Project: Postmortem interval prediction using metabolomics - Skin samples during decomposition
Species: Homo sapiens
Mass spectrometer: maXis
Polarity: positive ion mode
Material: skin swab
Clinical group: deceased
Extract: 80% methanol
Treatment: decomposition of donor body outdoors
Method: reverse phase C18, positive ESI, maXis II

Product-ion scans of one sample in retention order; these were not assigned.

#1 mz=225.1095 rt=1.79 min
85.0412 [10]
105.0320 [6]
109.0729 [14]
125.0577 [6]
193.0523 [11]
207.0575 [10]
225.1091 [100]

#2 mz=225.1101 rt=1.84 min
161.9757 [14]
191.1056 [14]
207.1071 [3]
225.1118 [100]

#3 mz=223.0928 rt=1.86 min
105.0348 [14]
168.1053 [4]
205.0815 [9]
206.0469 [5]
207.1015 [12]
223.0918 [100]

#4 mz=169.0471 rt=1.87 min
109.0173 [100]
141.1213 [17]

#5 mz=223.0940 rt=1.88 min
105.0237 [3]
163.1130 [3]
164.0587 [3]
181.0618 [3]
181.1157 [3]
200.9609 [4]
204.0741 [4]
205.1301 [1]
207.0676 [4]
207.1380 [4]
223.0936 [100]

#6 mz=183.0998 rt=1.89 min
90.9512 [13]
97.0680 [13]
97.9658 [9]
98.0287 [11]
109.1013 [10]
113.9714 [11]
117.9600 [10]
139.1110 [10]
141.9529 [13]
155.1021 [11]
159.9740 [6]
165.0533 [11]
165.0864 [18]
166.0964 [7]
167.1068 [8]
183.0971 [100]

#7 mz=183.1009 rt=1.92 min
93.0668 [33]
97.0696 [27]
97.9673 [22]
107.0863 [14]
109.0582 [12]
123.0778 [37]
125.0475 [12]
125.0647 [11]
131.9696 [9]
137.0999 [10]
141.9635 [8]
155.1000 [17]
165.0248 [14]
165.0927 [75]
167.0942 [13]
167.1119 [9]
183.0972 [100]

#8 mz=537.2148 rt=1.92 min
223.0960 [9]
225.1109 [15]
226.1024 [3]
241.9958 [2]
273.0327 [2]
273.0878 [2]
292.0928 [2]
297.1310 [2]
328.1024 [2]
337.0188 [6]
337.1031 [100]
338.0701 [7]
338.1069 [13]
339.1097 [5]
365.1371 [3]
519.2599 [2]

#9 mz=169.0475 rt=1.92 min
85.0300 [19]
107.0923 [33]
109.0661 [20]
123.0834 [14]
126.0014 [19]
141.0525 [19]
169.0469 [100]

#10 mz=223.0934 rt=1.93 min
159.0748 [2]
195.1128 [1]
195.9435 [1]
205.0411 [2]
205.0876 [1]
207.1219 [2]
207.1412 [2]
223.0916 [100]

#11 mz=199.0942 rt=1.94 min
97.0560 [7]
121.0606 [9]
163.0958 [12]
165.0663 [10]
165.0837 [7]
182.1614 [7]
183.0864 [10]
183.1051 [17]
199.0930 [100]

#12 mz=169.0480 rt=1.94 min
110.0567 [9]
126.0336 [9]
138.9743 [4]
141.0535 [20]
151.0705 [8]
169.0465 [100]

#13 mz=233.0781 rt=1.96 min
155.9894 [2]
158.1120 [3]
193.0848 [2]
197.1091 [3]
233.0745 [100]

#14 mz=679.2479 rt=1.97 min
229.0770 [2]
239.0627 [2]
243.0862 [5]
335.1942 [2]
336.9413 [3]
337.0323 [2]
337.1006 [53]
338.0999 [7]
365.0099 [3]
365.1312 [100]
366.1452 [17]

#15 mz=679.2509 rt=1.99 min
243.1036 [3]
258.9718 [2]
289.0587 [3]
333.1016 [2]
336.9995 [3]
337.1056 [45]
338.1028 [14]
339.1013 [2]
339.1286 [4]
365.0430 [4]
365.1349 [100]
366.0779 [7]
366.1396 [23]
367.1080 [3]
367.1342 [3]
371.2244 [2]
461.0629 [2]
480.1122 [2]
591.1612 [2]
660.1017 [3]

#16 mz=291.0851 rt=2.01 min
111.0039 [10]
122.9990 [8]
123.0219 [10]
123.0460 [38]
139.0135 [15]
139.0391 [100]
140.9231 [7]
147.0484 [8]
163.0445 [10]
165.0131 [12]
165.0553 [25]
166.0612 [10]
169.0175 [10]
170.0527 [10]
177.0332 [9]
179.0708 [17]
180.0735 [12]
181.0480 [10]
207.0501 [11]
207.0660 [15]
223.0997 [7]
234.0564 [9]
249.0604 [10]
249.0884 [9]
269.0437 [7]
272.1163 [21]
273.0781 [10]
289.1761 [5]

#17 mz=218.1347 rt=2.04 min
109.0988 [22]
157.0828 [9]
160.9518 [17]
183.1104 [100]
185.0822 [27]
197.0153 [29]
199.1139 [15]
201.0507 [19]
201.1055 [12]
215.0244 [35]
218.1369 [17]

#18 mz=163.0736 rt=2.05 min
116.0775 [35]
163.0713 [100]

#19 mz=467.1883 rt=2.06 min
190.1444 [6]
195.0804 [12]
225.1065 [9]
229.0479 [6]
232.0449 [6]
249.0699 [8]
261.0536 [9]
303.0717 [6]
305.1110 [5]
307.0577 [6]
307.1172 [8]
308.9974 [6]
335.0866 [6]
335.1899 [6]
337.0682 [6]
338.2145 [8]
429.1034 [9]
433.0211 [6]
446.0459 [3]
449.1316 [6]
449.1785 [5]
465.1687 [8]
467.1869 [100]

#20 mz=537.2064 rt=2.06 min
149.0666 [5]
163.0401 [3]
225.0627 [5]
225.1080 [11]
237.1922 [4]
239.1301 [4]
245.0497 [5]
261.0388 [4]
293.1798 [4]
295.1016 [3]
297.0706 [5]
303.0498 [3]
304.0785 [3]
319.1515 [3]
327.1738 [3]
335.1935 [3]
337.0023 [3]
337.1030 [100]
338.0961 [11]
365.1458 [5]
366.1455 [3]
371.0819 [5]
375.1758 [4]
379.0887 [5]
383.0488 [4]
419.1308 [3]
436.1118 [3]
501.1604 [4]

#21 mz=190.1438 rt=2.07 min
95.0882 [12]
112.1151 [46]
130.1257 [45]
154.1156 [11]
167.9409 [11]
172.0988 [10]
172.1340 [41]
173.1103 [13]
173.1288 [14]
175.1300 [13]
190.1412 [100]

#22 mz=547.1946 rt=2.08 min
167.1207 [5]
169.0228 [3]
170.0421 [4]
225.0748 [4]
233.0308 [5]
233.0583 [15]
233.0834 [10]
234.0838 [4]
235.0973 [3]
245.3057 [4]
259.0031 [2]
280.0091 [3]
299.9041 [3]
303.0905 [4]
334.9851 [3]
337.0993 [100]
338.0572 [4]
338.0996 [27]
339.0946 [4]
340.0878 [4]
340.1104 [3]
344.1506 [6]
365.1386 [4]
374.1074 [3]
399.0650 [3]
401.1244 [4]
461.1444 [4]
493.0757 [3]

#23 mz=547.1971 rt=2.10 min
120.0847 [3]
185.0491 [2]
191.0421 [2]
205.0019 [3]
233.0130 [2]
233.0395 [3]
233.0769 [7]
236.0515 [2]
237.0101 [2]
238.1053 [2]
253.0323 [3]
272.8998 [3]
293.1097 [3]
337.0327 [12]
337.1015 [100]
338.0397 [3]
338.0670 [7]
338.1041 [15]
339.0925 [4]
341.9314 [2]
365.1313 [4]
383.9533 [2]
387.1201 [2]
387.2829 [2]
415.0815 [2]
421.1512 [2]
424.0587 [2]
518.2651 [3]

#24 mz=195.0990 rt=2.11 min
107.0841 [3]
177.1669 [10]
195.0975 [100]

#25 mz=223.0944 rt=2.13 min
166.0553 [75]
206.1219 [90]
207.1493 [100]

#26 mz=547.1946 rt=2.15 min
181.0181 [2]
201.0941 [2]
217.1342 [2]
233.0255 [3]
233.0779 [17]
234.0822 [3]
237.1084 [3]
261.1066 [3]
267.0526 [2]
271.0584 [2]
275.0260 [3]
281.1452 [2]
310.0995 [2]
329.9809 [2]
336.7332 [2]
337.0207 [4]
337.1037 [100]
337.1660 [2]
338.1076 [16]
339.0817 [2]
339.1152 [6]
341.0516 [2]
366.1042 [2]
372.1406 [2]
459.2018 [2]
545.1506 [2]

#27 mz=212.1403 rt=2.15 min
95.0493 [11]
105.0135 [10]
105.0329 [50]
105.9898 [3]
106.0369 [20]
131.0849 [20]
149.0275 [7]
149.0583 [73]
149.9227 [8]
150.0352 [14]
153.0819 [14]
155.0693 [11]
163.0320 [23]
165.0894 [16]
165.1415 [34]
176.0542 [10]
177.0897 [17]
177.1357 [25]
193.1058 [14]
193.1324 [100]
193.9980 [4]
194.1257 [14]
194.2424 [6]
194.7775 [5]
195.0390 [19]
195.0661 [10]
206.0284 [15]

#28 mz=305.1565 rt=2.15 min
84.0799 [12]
89.0291 [13]
107.0647 [18]
137.0128 [15]
137.0579 [59]
141.9892 [4]
143.0788 [11]
152.0296 [11]
156.0565 [8]
165.0756 [14]
167.1081 [12]
189.0215 [12]
201.1502 [9]
225.1477 [4]
239.9082 [15]
269.1109 [21]
273.0432 [11]
277.0882 [11]
283.0336 [10]
285.0609 [8]
285.1065 [11]
286.2196 [12]
291.6830 [3]
293.0822 [7]
302.0697 [12]
303.0765 [11]
305.1580 [100]

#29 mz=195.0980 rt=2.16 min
177.0958 [16]
179.1223 [11]
195.1005 [100]

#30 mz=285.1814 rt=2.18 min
110.9761 [17]
121.1063 [13]
139.0846 [16]
143.0814 [16]
153.1258 [13]
178.1426 [14]
183.0611 [16]
185.1706 [13]
193.1399 [14]
195.1731 [13]
199.1061 [13]
219.1494 [15]
219.9485 [12]
225.0949 [13]
233.0328 [16]
234.0414 [13]
237.0359 [14]
248.2495 [13]
253.0890 [23]
265.2498 [13]
266.2392 [22]
267.1219 [14]
269.0817 [13]
269.1908 [14]
283.1052 [13]
283.1475 [36]
283.2711 [16]
285.1794 [100]

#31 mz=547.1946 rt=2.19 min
115.9563 [3]
186.9979 [3]
193.0887 [4]
197.1194 [3]
199.0816 [4]
204.1621 [4]
214.9754 [4]
233.0756 [10]
234.0547 [3]
234.0866 [4]
235.0927 [3]
247.9231 [3]
266.1083 [3]
269.1191 [3]
299.1019 [3]
319.2252 [5]
333.1433 [4]
335.0177 [4]
337.0182 [7]
337.1049 [100]
338.1042 [17]
339.1113 [5]
365.0818 [3]
365.1284 [3]
373.1457 [4]
388.9831 [3]
445.0977 [3]
512.2065 [4]

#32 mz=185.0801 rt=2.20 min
85.0590 [28]
98.0539 [30]
111.0415 [24]
124.0172 [22]
151.0772 [20]
153.0174 [29]
153.0584 [28]
154.0793 [5]
162.0463 [9]
167.1183 [30]
168.0793 [20]
185.0775 [100]

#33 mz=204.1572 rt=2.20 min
93.0743 [63]
105.0399 [43]
123.0768 [45]
126.1283 [31]
144.1378 [72]
169.0836 [100]
186.1311 [31]
186.1531 [42]
187.0902 [73]
188.0911 [51]

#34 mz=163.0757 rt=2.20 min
105.0311 [44]
106.0373 [27]
131.0498 [26]
136.0764 [22]
163.0788 [100]

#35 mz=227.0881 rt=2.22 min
94.0465 [6]
99.0430 [8]
109.1051 [5]
113.0553 [6]
123.0745 [4]
139.0647 [3]
149.0648 [3]
151.0740 [4]
163.0407 [4]
166.0853 [4]
167.0547 [3]
167.0745 [6]
168.0504 [6]
169.0918 [6]
173.0921 [4]
177.0137 [5]
181.0721 [6]
184.9964 [5]
191.1749 [9]
197.0018 [2]
204.9664 [4]
209.0314 [6]
209.1207 [5]
212.1046 [6]
214.9935 [4]
225.1107 [5]
227.0845 [100]

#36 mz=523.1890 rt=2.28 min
148.1487 [6]
150.9646 [6]
185.0777 [7]
195.0957 [7]
197.0478 [6]
209.0784 [13]
210.1046 [6]
211.0495 [6]
251.1082 [9]
251.1280 [10]
267.0374 [8]
277.1658 [6]
279.0814 [6]
283.1131 [9]
299.1428 [6]
319.0777 [8]
320.0423 [6]
337.0078 [6]
337.1042 [100]
338.0607 [7]
338.1102 [17]
365.1177 [6]
389.0894 [7]
406.9738 [7]
498.4743 [8]
498.9331 [7]
507.5112 [8]
521.1153 [7]

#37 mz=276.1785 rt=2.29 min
97.0604 [6]
105.0577 [5]
109.0654 [7]
149.1048 [6]
155.0623 [5]
196.1455 [3]
196.1706 [7]
197.1298 [2]
198.1468 [26]
199.1228 [6]
205.0740 [6]
211.1584 [4]
214.1556 [5]
214.1878 [3]
216.1605 [23]
217.0305 [2]
222.1498 [7]
223.1310 [6]
225.1560 [6]
240.1505 [5]
240.1697 [6]
258.1479 [9]
259.1198 [4]
274.1599 [11]
276.1768 [100]

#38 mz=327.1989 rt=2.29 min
89.0641 [3]
99.0369 [6]
133.0869 [27]
134.0874 [4]
137.0581 [6]
163.0662 [8]
169.0823 [9]
177.1143 [19]
178.1100 [6]
179.1052 [7]
182.0934 [6]
221.1437 [15]
222.1442 [8]
233.0708 [6]
238.1189 [5]
239.1499 [7]
249.0042 [8]
259.1204 [5]
274.9205 [5]
283.1707 [13]
285.0661 [7]
293.1306 [6]
303.2856 [7]
310.1667 [5]
311.0407 [8]
323.1065 [5]
325.1717 [11]
327.1967 [100]

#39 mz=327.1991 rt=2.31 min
105.0375 [24]
133.0581 [25]
133.0834 [56]
150.0713 [15]
171.0721 [8]
177.1130 [18]
189.0186 [13]
189.1320 [13]
197.0159 [17]
197.1421 [17]
223.0414 [9]
249.0471 [19]
268.1367 [8]
282.0079 [11]
285.2980 [16]
293.1618 [12]
300.9420 [8]
305.0435 [11]
307.0650 [15]
309.1321 [16]
309.2003 [15]
325.1291 [15]
325.1738 [12]
325.2000 [19]
327.1944 [100]

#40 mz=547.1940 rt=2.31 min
149.0483 [4]
211.1038 [3]
233.0207 [5]
233.0743 [20]
234.1207 [2]
235.1098 [3]
235.9119 [3]
248.0516 [3]
266.9840 [3]
283.0321 [4]
300.0516 [3]
307.0803 [3]
316.0040 [2]
324.9899 [3]
336.9211 [3]
337.0573 [11]
337.1031 [100]
337.9774 [5]
338.0668 [3]
338.1088 [18]
339.0961 [3]
339.1267 [3]
365.0695 [2]
404.9401 [3]
447.0947 [3]
478.9420 [2]
484.9794 [4]
508.4841 [3]

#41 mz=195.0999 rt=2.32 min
105.0327 [27]
151.0370 [15]
172.9479 [20]
178.0491 [18]
180.0795 [20]
193.0193 [5]
195.0992 [100]

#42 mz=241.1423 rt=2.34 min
85.0303 [9]
105.0379 [11]
160.0852 [13]
161.1353 [9]
167.0683 [10]
177.0194 [7]
178.1176 [9]
183.0931 [6]
187.0625 [7]
195.1433 [9]
197.0517 [9]
198.9915 [7]
222.0556 [10]
223.0892 [10]
235.0587 [10]
235.1056 [9]
238.1794 [7]
239.0931 [10]
241.1388 [100]

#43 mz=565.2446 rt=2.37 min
177.0869 [3]
219.1134 [4]
240.1301 [3]
250.1028 [3]
251.0458 [9]
251.1243 [100]
252.1320 [16]
253.1345 [4]
254.1296 [3]
265.1419 [4]
267.0829 [4]
267.1244 [7]
293.1001 [5]
299.0748 [3]
303.0831 [4]
307.1674 [4]
337.0897 [16]
338.0903 [8]
338.1130 [10]
339.1028 [5]
355.1953 [3]
357.1910 [5]
365.1317 [7]
403.1371 [3]
442.1096 [4]
504.2261 [4]
522.1713 [4]
529.5330 [3]

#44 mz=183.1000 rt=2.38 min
95.0822 [14]
107.0812 [14]
109.0586 [17]
137.0486 [31]
141.9584 [17]
151.0639 [19]
159.9701 [32]
167.0957 [20]
176.9789 [23]
183.0976 [100]

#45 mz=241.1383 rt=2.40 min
116.8579 [5]
121.0992 [8]
123.0833 [5]
125.0928 [12]
146.0966 [10]
147.1383 [8]
150.1248 [8]
153.0916 [14]
177.0649 [8]
181.0917 [8]
197.1131 [8]
200.2023 [6]
203.0056 [7]
205.0517 [10]
206.0827 [4]
212.0869 [9]
223.0971 [12]
226.1466 [11]
229.9652 [8]
241.1388 [100]

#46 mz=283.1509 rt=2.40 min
95.0824 [54]
99.0382 [40]
107.0833 [35]
115.0659 [41]
123.0382 [35]
169.0239 [37]
177.1392 [84]
180.1791 [34]
181.1036 [47]
186.1508 [34]
199.1707 [34]
205.1884 [45]
207.1442 [33]
223.1503 [40]
227.2031 [41]
231.0996 [33]
237.0672 [35]
247.1448 [84]
247.2437 [100]
249.1325 [38]
259.0259 [45]
265.1552 [63]
265.1960 [37]
265.2531 [96]
266.1476 [54]
281.0947 [50]
281.1334 [53]
281.2473 [50]

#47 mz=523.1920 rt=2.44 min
181.0508 [7]
191.1066 [6]
197.0680 [9]
213.0443 [8]
225.0391 [9]
229.9176 [12]
235.0933 [9]
253.0617 [11]
254.0223 [7]
257.1459 [9]
267.1250 [12]
283.1405 [27]
284.1559 [6]
305.8983 [8]
313.2421 [6]
328.0920 [7]
331.9567 [6]
337.0399 [17]
337.1020 [100]
338.0259 [7]
338.1062 [18]
349.1888 [6]
353.1648 [6]
365.1315 [10]
365.1591 [7]
414.0166 [7]
441.1354 [7]
465.0982 [9]

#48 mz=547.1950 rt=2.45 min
105.0350 [3]
109.0679 [5]
175.1222 [4]
181.0545 [3]
232.9204 [3]
233.0742 [12]
234.0811 [3]
247.9397 [3]
267.1621 [4]
269.1328 [3]
270.1540 [4]
283.1148 [3]
283.1689 [3]
299.1095 [7]
301.0800 [3]
307.1219 [3]
337.0464 [14]
337.1042 [100]
337.4070 [3]
337.9995 [3]
338.0957 [10]
339.0021 [4]
339.1107 [4]
343.0996 [3]
365.1078 [4]
393.2136 [4]
440.2005 [3]
537.3071 [3]

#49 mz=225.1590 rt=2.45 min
83.0281 [19]
123.0835 [11]
141.9573 [10]
149.0822 [11]
165.1156 [9]
166.0527 [14]
171.1169 [19]
205.0438 [9]
207.1197 [15]
208.1361 [25]
209.0664 [9]
225.1629 [100]

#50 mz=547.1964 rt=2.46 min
164.9788 [4]
171.1074 [4]
179.1088 [6]
229.9013 [3]
233.0033 [4]
233.0763 [18]
235.0924 [5]
237.0240 [4]
263.1354 [3]
266.9890 [4]
267.0845 [4]
269.1378 [6]
271.0380 [5]
277.0729 [4]
279.0471 [4]
281.0719 [3]
284.1022 [6]
285.1171 [3]
285.1551 [4]
337.0197 [5]
337.1039 [100]
338.0886 [12]
338.1260 [4]
338.9627 [3]
339.0940 [4]
386.8987 [4]
387.1302 [3]
465.0997 [4]

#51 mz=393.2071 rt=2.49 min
133.0732 [9]
162.1131 [10]
198.1330 [10]
211.0312 [3]
217.0761 [11]
225.0546 [5]
227.0042 [10]
231.1011 [7]
245.0779 [6]
249.1083 [13]
263.2132 [6]
299.8499 [3]
313.2049 [7]
315.0143 [11]
316.1118 [17]
319.1150 [13]
327.1450 [8]
345.2032 [12]
375.2295 [7]
391.0552 [13]
391.1480 [10]
393.2045 [100]
